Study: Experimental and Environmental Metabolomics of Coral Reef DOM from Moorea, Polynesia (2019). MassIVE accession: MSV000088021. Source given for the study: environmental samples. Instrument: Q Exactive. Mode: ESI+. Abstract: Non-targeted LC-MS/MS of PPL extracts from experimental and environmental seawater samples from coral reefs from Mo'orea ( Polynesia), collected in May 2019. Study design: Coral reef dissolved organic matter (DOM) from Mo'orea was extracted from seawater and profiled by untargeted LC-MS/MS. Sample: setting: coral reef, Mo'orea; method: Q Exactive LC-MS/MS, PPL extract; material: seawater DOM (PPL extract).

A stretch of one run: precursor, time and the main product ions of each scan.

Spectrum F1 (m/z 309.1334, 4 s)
105.0697, 332 / 119.0854, 411 / 121.1012, 310 / 131.0854, 298 / 133.1013, 430 / 143.0858, 344 / 145.1015, 442 / 147.0806, 306 / 147.1169, 367 / 149.0963, 327 / 157.1013, 405 / 159.0806, 288 / 159.1168, 430 / 161.0963, 428 / 171.1169, 350 / 173.1325, 293 / 175.0759, 315 / 175.1117, 531 / 187.1120, 305 / 189.0911, 475 / 189.1271, 408 / 191.1064, 307 / 199.1127, 290 / 203.1068, 675 / 217.1227, 603 / 221.1172, 324 / 231.1019, 387 / 245.1172, 763 / 245.1541, 471 / 249.1114, 313 / 263.1271, 656 / 273.1151, 345 / 273.1497, 460 / 291.1245, 720 / 291.1604, 617 / 309.1374, 999

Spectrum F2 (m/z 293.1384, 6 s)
81.0701, 328 / 93.0700, 300 / 105.0699, 336 / 107.0858, 310 / 109.0651, 298 / 119.0857, 530 / 121.1010, 330 / 131.0858, 321 / 133.1014, 437 / 135.0807, 314 / 145.1014, 594 / 147.0807, 340 / 157.1014, 394 / 159.0805, 414 / 159.1171, 633 / 161.0965, 499 / 171.1169, 302 / 173.0961, 578 / 173.1328, 378 / 175.1121, 313 / 177.0917, 331 / 187.1120, 693 / 191.1069, 346 / 201.0912, 369 / 201.1271, 477 / 205.1226, 395 / 215.1074, 589 / 219.1015, 380 / 219.1375, 303 / 229.1227, 756 / 233.1168, 565 / 247.0956, 435 / 247.1324, 828 / 257.1177, 302 / 275.1294, 999 / 275.1649, 497

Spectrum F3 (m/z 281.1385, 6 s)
81.0703, 344 / 93.0700, 440 / 95.0857, 436 / 105.0701, 453 / 107.0855, 650 / 109.0648, 460 / 119.0858, 630 / 121.0653, 308 / 121.1013, 437 / 123.0803, 365 / 131.0858, 390 / 133.1013, 629 / 135.0808, 356 / 145.1012, 403 / 147.0805, 449 / 147.1169, 571 / 157.1014, 334 / 161.0962, 724 / 171.1171, 383 / 175.0755, 495 / 175.1119, 627 / 177.0913, 317 / 189.0914, 461 / 189.1275, 577 / 191.1072, 310 / 203.1073, 645 / 207.1002, 346 / 217.0868, 332 / 217.1228, 934 / 221.1168, 546 / 235.0965, 461 / 235.1319, 738 / 245.1170, 633 / 263.0896, 319 / 263.1276, 999 / 263.1658, 331

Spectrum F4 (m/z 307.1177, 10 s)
107.0858, 400 / 109.0649, 385 / 119.0858, 444 / 131.0856, 361 / 133.1014, 426 / 143.0861, 381 / 145.1012, 538 / 157.1012, 493 / 159.0806, 371 / 159.1172, 622 / 161.0964, 420 / 171.1172, 442 / 173.0963, 645 / 173.1329, 488 / 175.1124, 372 / 187.1118, 635 / 191.1078, 371 / 201.0910, 616 / 201.1275, 545 / 215.1078, 496 / 215.1423, 401 / 219.1012, 378 / 219.1380, 345 / 229.1225, 516 / 233.1165, 480 / 243.1024, 359 / 243.1386, 779 / 247.0961, 389 / 247.1326, 447 / 261.1120, 620 / 261.1488, 925 / 271.1332, 459 / 289.1087, 612 / 289.1443, 999 / 289.1796, 565 / 307.1212, 885

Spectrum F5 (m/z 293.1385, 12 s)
81.0699, 422 / 83.0493, 354 / 93.0698, 364 / 105.0700, 412 / 107.0854, 397 / 109.0646, 348 / 119.0858, 536 / 121.1013, 355 / 123.0805, 419 / 131.0854, 432 / 133.1010, 498 / 135.0803, 349 / 145.1013, 500 / 157.1017, 365 / 159.0806, 396 / 159.1170, 821 / 161.0961, 460 / 163.0760, 408 / 173.0966, 543 / 173.1329, 492 / 175.1118, 441 / 187.1119, 674 / 191.1061, 353 / 201.0914, 438 / 201.1281, 469 / 205.1217, 530 / 215.1067, 455 / 219.1016, 448 / 219.1372, 386 / 229.1223, 999 / 233.1164, 509 / 247.0954, 414 / 247.1315, 951 / 257.1165, 442 / 275.1293, 948 / 275.1649, 368

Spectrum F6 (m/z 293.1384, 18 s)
95.0858, 346 / 105.0699, 447 / 107.0858, 404 / 109.0651, 378 / 119.0857, 619 / 131.0855, 350 / 133.1012, 398 / 145.1016, 462 / 147.0804, 324 / 157.1015, 325 / 159.1170, 593 / 163.0756, 365 / 171.1164, 340 / 173.0962, 528 / 173.1326, 406 / 175.1121, 353 / 177.0910, 338 / 187.1120, 804 / 187.1484, 326 / 191.1061, 487 / 201.0915, 463 / 201.1275, 475 / 203.1067, 340 / 205.1225, 393 / 215.1072, 568 / 219.1009, 413 / 219.1375, 386 / 229.1227, 766 / 229.1577, 376 / 233.1180, 582 / 247.0949, 371 / 247.1321, 818 / 247.1699, 356 / 257.1183, 436 / 275.1286, 999 / 275.1641, 450

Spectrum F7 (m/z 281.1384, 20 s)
81.0701, 303 / 95.0858, 307 / 105.0701, 379 / 107.0857, 458 / 109.0648, 395 / 119.0856, 552 / 121.1012, 427 / 123.0807, 313 / 131.0858, 319 / 133.1015, 543 / 135.0807, 335 / 145.1015, 393 / 147.0806, 365 / 147.1169, 396 / 149.0967, 300 / 157.1015, 302 / 161.0962, 514 / 163.0755, 290 / 165.0909, 306 / 171.1167, 338 / 173.1322, 304 / 175.0757, 412 / 175.1119, 584 / 189.0913, 463 / 189.1280, 422 / 191.1061, 372 / 203.1071, 576 / 207.1008, 324 / 217.0864, 297 / 217.1226, 802 / 221.1168, 446 / 235.0956, 484 / 235.1323, 736 / 245.1165, 506 / 263.1277, 999 / 263.1622, 310

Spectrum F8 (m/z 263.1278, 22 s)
81.0701, 220 / 93.0701, 245 / 105.0701, 247 / 107.0856, 286 / 109.0650, 193 / 119.0856, 497 / 121.1014, 259 / 131.0856, 302 / 133.1013, 278 / 135.0804, 240 / 143.0857, 242 / 145.1013, 359 / 147.0804, 349 / 147.1170, 301 / 157.1013, 560 / 159.1169, 261 / 161.0963, 371 / 171.1165, 366 / 173.0962, 244 / 173.1326, 297 / 175.0762, 352 / 175.1116, 411 / 185.0963, 245 / 189.0904, 395 / 189.1273, 437 / 199.1116, 341 / 203.0708, 198 / 203.1063, 601 / 203.1433, 234 / 217.0851, 331 / 217.1220, 866 / 217.1564, 286 / 227.1068, 233 / 245.1166, 760 / 245.1534, 423 / 263.1302, 999

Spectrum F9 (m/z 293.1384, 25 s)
105.0699, 393 / 107.0857, 365 / 109.0652, 334 / 119.0854, 512 / 121.0651, 323 / 131.0861, 381 / 133.1012, 537 / 145.1013, 705 / 149.0968, 336 / 157.1012, 340 / 159.0807, 461 / 159.1171, 762 / 161.0961, 495 / 171.1171, 338 / 173.0961, 575 / 173.1329, 531 / 175.1124, 340 / 177.0910, 484 / 187.1120, 891 / 189.0911, 349 / 191.1069, 319 / 201.0908, 430 / 201.1276, 518 / 205.1227, 423 / 215.1066, 436 / 219.1010, 368 / 219.1368, 432 / 229.1227, 876 / 233.1172, 546 / 247.0954, 451 / 247.1324, 992 / 247.1682, 333 / 257.1173, 413 / 275.0937, 319 / 275.1290, 999 / 275.1649, 575

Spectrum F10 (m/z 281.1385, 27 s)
81.0701, 313 / 93.0702, 368 / 95.0856, 371 / 105.0701, 454 / 107.0857, 424 / 109.0648, 343 / 109.1014, 334 / 119.0858, 480 / 121.1015, 337 / 123.0806, 315 / 133.1014, 430 / 135.0806, 383 / 145.1011, 340 / 147.0803, 408 / 147.1171, 380 / 151.0758, 321 / 157.1017, 307 / 161.0965, 490 / 163.0755, 320 / 175.0758, 387 / 175.1117, 687 / 189.0913, 489 / 189.1277, 541 / 191.1066, 327 / 193.1227, 325 / 199.1117, 329 / 203.1072, 467 / 217.0870, 387 / 217.1225, 876 / 221.1170, 498 / 235.0960, 354 / 235.1326, 736 / 245.1169, 455 / 245.1539, 366 / 263.0903, 367 / 263.1297, 999

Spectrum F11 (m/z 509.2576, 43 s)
86.0509, 16 / 87.0546, 41 / 88.0579, 53 / 99.0544, 13 / 100.0578, 37 / 101.0613, 32 / 101.0702, 14 / 102.0735, 45 / 103.0768, 34 / 114.0453, 17 / 115.0484, 13 / 129.0652, 11 / 130.0685, 108 / 131.0718, 240 / 132.0751, 158 / 142.0686, 89 / 143.0719, 559 / 144.0752, 999 / 145.0785, 505 / 148.0790, 79 / 149.0824, 199 / 150.0857, 126 / 173.0824, 41 / 174.0857, 198 / 175.0891, 287 / 176.0924, 114 / 191.0929, 40 / 192.0962, 202 / 193.0997, 282 / 194.1030, 122 / 209.1035, 57 / 210.1069, 276 / 211.1102, 397 / 212.1135, 160 / 299.1541, 18 / 300.1579, 12

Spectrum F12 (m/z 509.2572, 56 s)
86.0509, 23 / 87.0546, 42 / 88.0580, 64 / 100.0579, 37 / 101.0611, 31 / 101.0702, 15 / 102.0451, 13 / 102.0734, 45 / 103.0770, 38 / 114.0453, 18 / 126.0549, 15 / 129.0652, 18 / 130.0686, 128 / 131.0719, 263 / 132.0751, 166 / 142.0685, 93 / 143.0719, 566 / 144.0752, 999 / 145.0786, 482 / 148.0789, 75 / 149.0826, 176 / 150.0858, 124 / 173.0824, 47 / 174.0860, 199 / 175.0892, 296 / 176.0927, 111 / 191.0930, 49 / 192.0963, 212 / 193.0997, 287 / 194.1032, 107 / 209.1037, 51 / 210.1070, 299 / 211.1104, 418 / 212.1136, 165 / 299.1546, 19 / 377.1427, 22

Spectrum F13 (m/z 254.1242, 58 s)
85.0286, 10 / 87.0443, 16 / 89.0600, 16 / 91.1133, 15 / 93.0699, 9 / 96.0808, 10 / 99.0442, 18 / 103.0391, 9 / 109.0286, 18 / 111.0442, 10 / 122.0715, 18 / 127.0392, 18 / 133.1150, 10 / 134.9933, 9 / 141.0548, 14 / 153.0036, 85 / 169.0497, 17 / 171.0142, 397 / 187.0601, 11 / 190.0863, 14 / 190.1231, 9 / 192.1021, 9 / 194.0818, 9 / 194.1175, 12 / 195.0505, 41 / 195.1143, 14 / 208.0963, 19 / 208.1319, 16 / 218.0819, 13 / 218.1197, 9 / 223.1077, 39 / 236.0564, 17 / 236.0909, 47 / 236.1270, 24 / 236.1644, 16 / 254.1211, 999

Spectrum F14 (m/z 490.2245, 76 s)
85.0286, 39 / 86.0512, 47 / 87.0548, 47 / 97.0286, 33 / 100.0668, 31 / 101.0702, 53 / 128.0618, 71 / 129.0649, 210 / 130.0684, 224 / 131.0717, 87 / 140.0617, 171 / 141.0651, 632 / 142.0685, 999 / 143.0719, 748 / 144.0751, 217 / 146.0722, 86 / 147.0756, 184 / 148.0791, 185 / 149.0827, 59 / 171.0759, 101 / 172.0791, 247 / 173.0824, 279 / 174.0858, 140 / 175.0891, 36 / 189.0862, 100 / 190.0895, 253 / 191.0929, 279 / 192.0962, 141 / 207.0968, 156 / 208.1002, 378 / 209.1036, 367 / 210.1069, 209 / 211.1107, 45 / 391.1059, 46 / 409.0770, 33 / 419.0960, 32

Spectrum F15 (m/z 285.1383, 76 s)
87.0546, 38 / 88.0579, 41 / 93.0699, 27 / 100.0578, 64 / 101.0610, 32 / 101.0702, 25 / 102.0737, 70 / 103.0769, 33 / 110.0603, 30 / 114.0453, 26 / 119.0856, 26 / 123.0803, 26 / 130.0685, 87 / 131.0719, 185 / 132.0558, 23 / 132.0753, 75 / 132.1119, 22 / 143.0720, 726 / 144.0753, 999 / 145.0786, 221 / 147.0804, 23 / 148.0791, 131 / 149.0826, 234 / 150.0856, 80 / 161.0965, 22 / 174.0860, 150 / 175.0892, 129 / 176.0927, 23 / 192.0965, 116 / 193.1000, 100 / 225.1246, 24 / 239.1042, 27 / 267.0991, 52 / 267.1377, 47 / 268.0825, 27 / 268.1160, 32

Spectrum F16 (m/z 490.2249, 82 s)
86.0512, 41 / 87.0547, 39 / 99.0545, 39 / 101.0703, 46 / 102.0736, 33 / 111.0441, 29 / 128.0618, 94 / 129.0650, 195 / 130.0685, 224 / 131.0721, 84 / 140.0618, 168 / 141.0651, 613 / 142.0686, 999 / 143.0719, 673 / 144.0753, 218 / 146.0724, 83 / 147.0757, 158 / 148.0791, 166 / 149.0827, 72 / 171.0757, 107 / 172.0791, 253 / 173.0825, 282 / 174.0860, 141 / 189.0865, 97 / 190.0897, 229 / 191.0928, 277 / 192.0965, 119 / 207.0971, 145 / 208.1003, 319 / 209.1036, 381 / 210.1070, 215 / 211.1100, 35 / 391.1050, 31 / 409.1154, 31 / 419.0965, 36 / 437.1117, 38

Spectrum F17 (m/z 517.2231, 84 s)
75.0912, 6 / 85.0173, 5 / 87.0442, 6 / 99.0443, 7 / 111.0446, 5 / 131.0720, 6 / 143.0717, 12 / 144.0753, 18 / 145.0790, 12 / 153.0542, 5 / 214.0788, 7 / 215.0822, 12 / 216.0857, 8 / 231.0859, 12 / 232.0887, 50 / 233.0924, 83 / 234.0952, 25 / 250.0993, 14 / 251.1029, 20 / 252.1072, 11 / 268.1662, 7 / 306.1177, 27 / 307.1206, 76 / 308.1235, 51 / 309.1275, 13 / 363.1579, 9 / 424.1819, 17 / 425.1855, 10 / 442.1918, 172 / 443.1956, 104 / 444.1989, 19 / 499.1554, 6 / 517.2233, 999

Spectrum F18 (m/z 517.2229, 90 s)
111.0441, 7 / 116.0311, 5 / 142.0684, 5 / 143.0720, 10 / 144.0751, 17 / 145.0783, 9 / 214.0789, 14 / 215.0820, 19 / 216.0855, 6 / 231.0854, 12 / 232.0888, 56 / 233.0923, 89 / 234.0955, 36 / 250.0990, 16 / 251.1027, 24 / 252.1063, 7 / 268.1661, 11 / 306.1172, 32 / 307.1205, 70 / 308.1234, 48 / 309.1287, 11 / 362.1526, 6 / 363.1565, 5 / 424.1807, 16 / 425.1826, 10 / 442.1920, 174 / 443.1948, 114 / 444.1995, 17 / 464.1243, 6 / 482.0958, 6 / 517.2231, 999

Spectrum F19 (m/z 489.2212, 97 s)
86.0513, 56 / 87.0546, 36 / 98.0513, 35 / 99.0545, 40 / 100.0670, 33 / 101.0702, 50 / 127.0581, 35 / 128.0618, 139 / 129.0651, 252 / 130.0685, 189 / 131.0718, 52 / 139.0584, 53 / 140.0618, 363 / 141.0651, 919 / 142.0686, 999 / 143.0719, 522 / 144.0752, 125 / 146.0723, 118 / 147.0757, 210 / 148.0790, 166 / 149.0826, 42 / 170.0725, 50 / 171.0758, 182 / 172.0791, 304 / 173.0825, 249 / 174.0859, 85 / 188.0824, 50 / 189.0863, 157 / 190.0897, 283 / 191.0930, 242 / 192.0963, 93 / 206.0937, 74 / 207.0970, 252 / 208.1003, 460 / 209.1037, 369 / 210.1070, 134

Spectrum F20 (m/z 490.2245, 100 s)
85.0477, 27 / 86.0512, 46 / 87.0548, 34 / 98.0512, 29 / 99.0544, 40 / 100.0668, 33 / 101.0702, 42 / 128.0618, 76 / 129.0650, 213 / 130.0685, 207 / 131.0718, 89 / 140.0618, 175 / 141.0651, 606 / 142.0685, 999 / 143.0719, 719 / 144.0751, 215 / 146.0723, 66 / 147.0757, 175 / 148.0790, 180 / 149.0825, 74 / 171.0758, 91 / 172.0791, 264 / 173.0825, 281 / 174.0859, 144 / 175.0891, 30 / 189.0865, 101 / 190.0896, 254 / 191.0929, 276 / 192.0964, 145 / 193.1005, 28 / 206.0936, 31 / 207.0970, 143 / 208.1003, 371 / 209.1036, 408 / 210.1070, 193 / 211.1104, 42

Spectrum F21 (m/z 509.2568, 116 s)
86.0507, 15 / 87.0546, 49 / 88.0579, 51 / 91.1132, 12 / 100.0578, 40 / 101.0612, 29 / 102.0736, 46 / 103.0769, 37 / 114.0455, 17 / 129.0651, 13 / 130.0685, 99 / 131.0719, 239 / 132.0752, 142 / 133.0592, 10 / 142.0686, 81 / 143.0719, 553 / 144.0752, 999 / 145.0786, 476 / 148.0791, 81 / 149.0826, 195 / 150.0858, 119 / 173.0823, 41 / 174.0859, 195 / 175.0892, 289 / 176.0926, 112 / 191.0927, 38 / 192.0963, 203 / 193.0997, 280 / 194.1032, 110 / 209.1038, 55 / 210.1070, 270 / 211.1103, 391 / 212.1136, 153 / 299.1537, 18 / 300.1579, 12 / 491.1650, 14

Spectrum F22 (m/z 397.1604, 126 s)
75.0913, 12 / 122.0717, 16 / 128.1078, 12 / 140.0755, 40 / 141.0786, 64 / 142.0961, 37 / 143.0993, 43 / 168.0979, 65 / 169.1012, 79 / 195.0806, 37 / 196.0836, 28 / 198.0721, 43 / 199.0754, 43 / 213.0915, 47 / 214.0943, 31 / 242.0894, 93 / 243.0915, 50 / 245.1780, 12 / 246.1818, 16 / 259.0968, 25 / 260.0999, 999 / 261.1031, 529 / 262.1005, 18 / 289.1165, 12 / 315.0905, 13 / 333.1048, 34 / 351.1144, 19 / 361.0963, 28 / 361.1364, 14 / 362.0883, 15 / 362.1277, 28 / 379.1068, 55 / 379.1570, 41 / 380.1007, 20 / 380.1431, 42 / 397.1598, 343

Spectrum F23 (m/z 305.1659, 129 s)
81.0701, 16 / 83.0492, 18 / 90.1099, 14 / 91.1133, 13 / 93.0697, 17 / 95.0494, 24 / 99.0441, 13 / 105.0700, 13 / 107.0856, 14 / 109.0650, 16 / 111.0444, 18 / 114.0552, 14 / 119.0854, 17 / 123.0805, 12 / 125.0599, 14 / 126.0553, 13 / 129.0182, 29 / 135.0805, 18 / 137.0605, 12 / 145.1017, 14 / 147.0805, 17 / 151.0755, 15 / 157.1014, 15 / 168.1067, 387 / 169.1101, 999 / 170.1134, 650 / 171.1169, 108 / 179.0832, 18 / 193.0977, 23 / 199.1118, 14 / 213.1264, 14 / 259.1053, 13 / 270.1037, 18 / 287.1023, 17 / 287.1404, 26 / 305.1630, 512

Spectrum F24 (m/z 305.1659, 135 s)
129.0183, 13 / 168.1068, 364 / 169.1101, 999 / 170.1134, 653 / 171.1167, 99 / 179.0823, 16 / 193.0978, 21 / 213.1260, 10 / 287.1031, 12 / 305.1660, 541

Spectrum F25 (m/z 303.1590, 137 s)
81.0701, 21 / 83.0494, 20 / 93.0700, 22 / 95.0493, 29 / 99.0443, 26 / 102.0915, 133 / 103.0949, 76 / 107.0856, 19 / 109.0652, 26 / 110.0602, 18 / 111.0445, 23 / 121.0649, 20 / 123.1171, 21 / 124.1203, 36 / 125.0598, 18 / 135.0805, 19 / 147.0810, 22 / 157.1013, 19 / 166.1000, 73 / 167.0833, 32 / 167.1034, 521 / 168.1068, 999 / 169.1102, 609 / 170.1134, 103 / 175.0746, 21 / 191.1564, 32 / 193.0861, 18 / 203.0706, 19 / 221.0809, 22 / 243.1349, 37 / 257.0922, 21 / 257.1544, 18 / 267.0840, 30 / 268.0831, 21 / 285.1642, 20 / 303.1621, 538

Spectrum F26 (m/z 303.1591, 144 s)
79.0545, 13 / 83.0494, 13 / 95.0492, 19 / 97.0648, 11 / 107.0493, 11 / 107.0855, 12 / 109.0648, 17 / 110.0600, 15 / 111.0441, 13 / 121.0648, 11 / 123.0805, 13 / 125.0598, 15 / 135.0806, 13 / 137.0601, 11 / 147.0800, 14 / 151.0756, 12 / 152.0710, 13 / 153.0663, 13 / 166.1000, 70 / 167.0831, 35 / 167.1034, 511 / 168.1067, 999 / 169.1101, 597 / 170.1135, 105 / 171.1167, 11 / 177.0911, 11 / 179.0701, 12 / 180.1015, 16 / 191.1562, 12 / 209.0940, 16 / 211.1091, 12 / 221.0814, 12 / 268.0856, 13 / 271.1290, 16 / 286.0971, 13 / 303.1608, 565

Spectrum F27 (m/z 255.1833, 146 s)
88.0943, 424 / 89.0977, 532 / 91.1133, 13 / 93.0701, 17 / 95.0493, 14 / 107.0856, 14 / 121.1016, 14 / 132.1116, 39 / 133.1151, 31 / 134.1191, 56 / 135.0808, 17 / 135.1033, 25 / 135.1228, 47 / 136.1062, 23 / 145.1010, 13 / 147.1306, 999 / 148.1340, 407 / 149.0596, 13 / 149.0961, 15 / 163.0753, 22 / 164.1572, 28 / 177.0905, 19 / 178.1367, 18 / 182.0815, 16 / 191.1060, 24 / 196.0968, 19 / 196.1470, 39 / 197.1501, 20 / 208.1750, 15 / 210.1126, 16 / 211.1661, 101 / 212.1697, 25 / 220.0979, 13 / 237.1238, 36 / 237.1732, 83 / 238.1071, 38

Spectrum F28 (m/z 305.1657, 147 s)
168.1067, 358 / 169.1100, 999 / 170.1133, 643 / 171.1167, 96 / 179.0822, 11 / 193.0974, 15 / 305.1657, 542

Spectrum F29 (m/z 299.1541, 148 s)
87.0546, 49 / 88.0579, 39 / 99.0546, 25 / 100.0579, 54 / 101.0612, 30 / 101.0704, 26 / 102.0735, 61 / 103.0767, 29 / 114.0456, 22 / 130.0685, 96 / 131.0719, 202 / 132.0752, 75 / 133.1151, 22 / 143.0719, 757 / 144.0752, 999 / 145.0785, 216 / 146.1274, 36 / 147.1304, 30 / 148.0790, 117 / 149.0825, 230 / 149.1384, 25 / 150.0856, 77 / 161.0959, 22 / 166.1000, 26 / 174.0859, 149 / 175.0890, 137 / 192.0964, 105 / 193.1002, 93 / 236.0907, 31 / 253.1215, 25 / 253.1550, 79 / 264.0865, 26 / 281.1127, 59 / 281.1490, 24 / 282.0980, 40 / 282.1356, 21

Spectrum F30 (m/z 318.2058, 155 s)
87.0546, 98 / 87.0910, 199 / 88.0580, 97 / 88.0943, 729 / 89.0703, 39 / 89.0977, 483 / 90.0736, 35 / 90.1098, 34 / 114.0915, 91 / 163.0757, 51 / 165.0913, 32 / 176.1574, 74 / 177.1605, 69 / 191.0700, 50 / 193.0856, 35 / 209.0807, 45 / 219.0658, 50 / 219.1014, 48 / 223.1662, 576 / 224.1695, 384 / 225.1728, 40 / 237.0761, 94 / 237.1121, 43 / 247.0963, 47 / 253.2041, 999 / 254.2073, 181 / 255.0859, 81 / 265.0712, 70 / 265.1073, 88 / 271.1416, 54 / 283.0816, 153 / 283.1176, 93 / 300.1614, 33 / 301.0907, 81 / 301.1274, 51 / 318.2065, 584

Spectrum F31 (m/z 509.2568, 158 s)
86.0509, 16 / 87.0546, 41 / 88.0579, 49 / 99.0544, 12 / 100.0578, 40 / 101.0612, 33 / 101.0701, 13 / 102.0736, 43 / 103.0769, 38 / 114.0453, 17 / 115.0486, 12 / 129.0648, 13 / 130.0685, 98 / 131.0718, 232 / 132.0752, 155 / 142.0686, 84 / 143.0719, 547 / 144.0752, 999 / 145.0786, 494 / 148.0789, 80 / 149.0825, 193 / 150.0858, 126 / 173.0824, 41 / 174.0858, 198 / 175.0892, 282 / 176.0924, 111 / 191.0928, 38 / 192.0963, 206 / 193.0997, 280 / 194.1030, 113 / 209.1036, 55 / 210.1070, 295 / 211.1103, 417 / 212.1136, 163 / 299.1544, 20 / 300.1574, 16

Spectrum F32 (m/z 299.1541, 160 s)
85.0471, 16 / 86.0509, 15 / 87.0443, 11 / 87.0546, 40 / 88.0580, 30 / 99.0546, 22 / 100.0579, 64 / 101.0421, 17 / 101.0612, 40 / 101.0702, 21 / 102.0736, 64 / 103.0769, 35 / 113.0419, 15 / 114.0453, 28 / 114.0915, 26 / 130.0686, 88 / 131.0719, 187 / 132.0561, 19 / 132.0752, 70 / 143.0719, 742 / 144.0752, 999 / 145.0786, 219 / 148.0790, 110 / 149.0825, 225 / 150.0857, 79 / 174.0859, 154 / 175.0891, 127 / 176.0922, 20 / 186.1128, 11 / 192.0963, 107 / 193.0999, 95 / 194.1029, 12 / 237.1272, 10 / 281.1131, 20 / 282.0986, 14 / 299.1566, 64

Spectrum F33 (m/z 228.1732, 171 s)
83.0857, 45 / 84.0890, 39 / 100.1121, 999 / 101.1154, 911 / 117.1387, 13 / 118.1420, 12 / 139.0865, 11 / 140.0902, 14 / 210.1682, 556

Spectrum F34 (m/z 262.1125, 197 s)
88.0386, 51 / 89.0420, 34 / 99.0546, 133 / 100.0579, 382 / 101.0612, 210 / 109.0649, 37 / 123.0805, 31 / 124.0394, 32 / 127.0686, 150 / 128.0529, 500 / 128.0721, 269 / 129.0562, 999 / 130.0596, 361 / 135.0804, 36 / 139.0757, 26 / 163.0756, 33 / 167.0704, 49 / 168.0946, 121 / 169.0858, 49 / 169.0983, 62 / 181.0861, 78 / 185.0811, 35 / 191.1067, 34 / 197.0929, 207 / 198.0964, 61 / 199.0964, 66 / 209.0812, 105 / 209.1169, 61 / 215.1036, 706 / 216.1067, 173 / 227.0920, 131 / 227.1273, 68 / 244.1017, 876 / 244.1316, 31 / 245.1030, 71 / 262.1119, 367

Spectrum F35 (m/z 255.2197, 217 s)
81.0701, 15 / 89.1066, 301 / 90.1099, 999 / 91.1133, 608 / 93.0699, 17 / 95.0492, 15 / 99.0442, 17 / 105.0699, 15 / 107.0856, 19 / 109.0648, 20 / 119.0856, 16 / 121.0648, 17 / 121.1011, 19 / 123.0805, 14 / 124.0759, 16 / 131.0857, 14 / 135.0806, 28 / 136.1154, 17 / 137.1187, 39 / 138.1222, 18 / 145.1014, 17 / 149.0966, 24 / 163.0754, 18 / 173.0963, 14 / 177.0910, 24 / 191.0707, 17 / 191.1066, 33 / 195.0994, 14 / 196.0966, 16 / 208.2109, 30 / 209.1176, 15 / 213.1237, 22 / 219.1013, 26 / 237.1131, 19 / 238.1073, 27 / 255.2197, 121

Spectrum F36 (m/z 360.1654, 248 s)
86.0966, 140 / 90.1100, 139 / 91.1133, 159 / 173.0960, 135 / 177.0911, 125 / 191.1068, 163 / 194.1676, 183 / 195.1708, 249 / 205.0862, 139 / 205.1221, 122 / 215.1070, 166 / 219.1017, 232 / 233.1175, 295 / 243.1021, 161 / 247.0970, 164 / 251.1288, 226 / 261.1124, 490 / 265.1075, 210 / 279.0871, 190 / 279.1229, 580 / 280.1340, 142 / 283.1174, 139 / 289.1073, 259 / 289.1435, 140 / 297.0974, 207 / 297.1336, 309 / 298.1409, 200 / 307.0819, 126 / 307.1178, 707 / 307.1542, 173 / 313.1590, 217 / 325.0916, 246 / 325.1284, 883 / 325.1645, 133 / 343.1388, 344 / 360.1694, 999

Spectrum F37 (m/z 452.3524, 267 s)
85.0835, 390 / 86.0867, 469 / 98.0870, 377 / 99.0901, 374 / 100.1024, 430 / 101.1059, 378 / 113.1059, 362 / 126.1092, 398 / 128.1245, 495 / 129.1283, 362 / 139.1125, 437 / 140.1249, 397 / 141.1279, 412 / 143.1439, 356 / 185.1828, 457 / 210.1856, 384 / 272.2135, 357 / 307.2302, 383 / 308.2339, 578 / 309.2384, 362 / 325.1446, 362 / 344.2887, 586 / 352.2889, 484 / 353.1406, 446 / 362.3007, 505 / 371.1078, 399 / 371.1513, 677 / 380.3109, 873 / 389.1169, 378 / 389.1671, 388 / 398.3217, 828 / 399.1455, 778 / 416.3297, 498 / 417.1157, 566 / 417.1614, 999 / 435.1749, 889

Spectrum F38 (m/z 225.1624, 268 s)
83.0678, 17 / 84.0712, 28 / 86.0868, 16 / 88.0750, 25 / 89.0783, 17 / 99.0441, 17 / 99.0990, 40 / 100.0750, 66 / 100.1024, 78 / 101.0783, 199 / 101.1057, 25 / 102.0817, 118 / 113.1058, 61 / 114.1092, 35 / 117.1096, 60 / 118.1129, 100 / 119.0891, 38 / 119.1163, 29 / 120.0923, 22 / 128.1247, 68 / 129.1281, 16 / 131.1162, 17 / 143.1164, 17 / 147.0829, 24 / 148.0872, 33 / 149.0980, 18 / 157.1232, 41 / 161.0996, 20 / 161.1270, 999 / 162.1302, 432 / 165.0910, 19 / 179.1066, 16 / 207.1013, 20 / 207.1379, 23 / 208.1357, 187 / 225.1638, 27

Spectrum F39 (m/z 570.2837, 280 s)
85.0835, 141 / 86.0868, 210 / 87.0902, 100 / 100.1023, 182 / 101.1057, 199 / 115.1213, 163 / 116.1247, 142 / 128.1247, 140 / 129.1280, 94 / 130.1404, 96 / 143.1438, 152 / 157.1602, 123 / 158.1629, 151 / 173.1815, 97 / 174.1118, 114 / 185.1819, 198 / 186.1850, 163 / 230.1751, 214 / 259.2737, 127 / 270.2613, 93 / 288.2719, 365 / 289.2750, 108 / 306.2825, 290 / 311.1442, 123 / 312.1476, 260 / 313.1505, 147 / 330.1573, 131 / 331.1614, 95 / 386.2393, 641 / 387.2430, 166 / 404.2498, 999 / 405.2527, 263 / 422.2602, 144 / 437.2794, 352 / 455.2899, 362 / 473.3005, 658

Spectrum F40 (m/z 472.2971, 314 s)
85.0834, 545 / 86.0868, 603 / 98.0867, 301 / 99.0900, 242 / 99.0989, 305 / 100.1024, 701 / 101.1057, 583 / 113.1056, 290 / 114.1179, 290 / 115.1213, 467 / 116.1248, 325 / 126.1090, 245 / 127.1213, 334 / 128.1248, 416 / 130.1404, 259 / 142.1405, 369 / 143.1437, 395 / 157.1597, 433 / 158.1628, 327 / 172.1791, 250 / 184.1790, 459 / 185.1817, 580 / 186.1840, 232 / 258.2703, 341 / 259.2735, 218 / 269.2579, 258 / 287.2685, 999 / 288.2719, 364 / 305.2791, 704 / 306.2825, 244 / 311.1442, 347 / 312.1475, 362 / 385.2358, 877 / 386.2390, 318 / 403.2464, 816 / 404.2501, 274
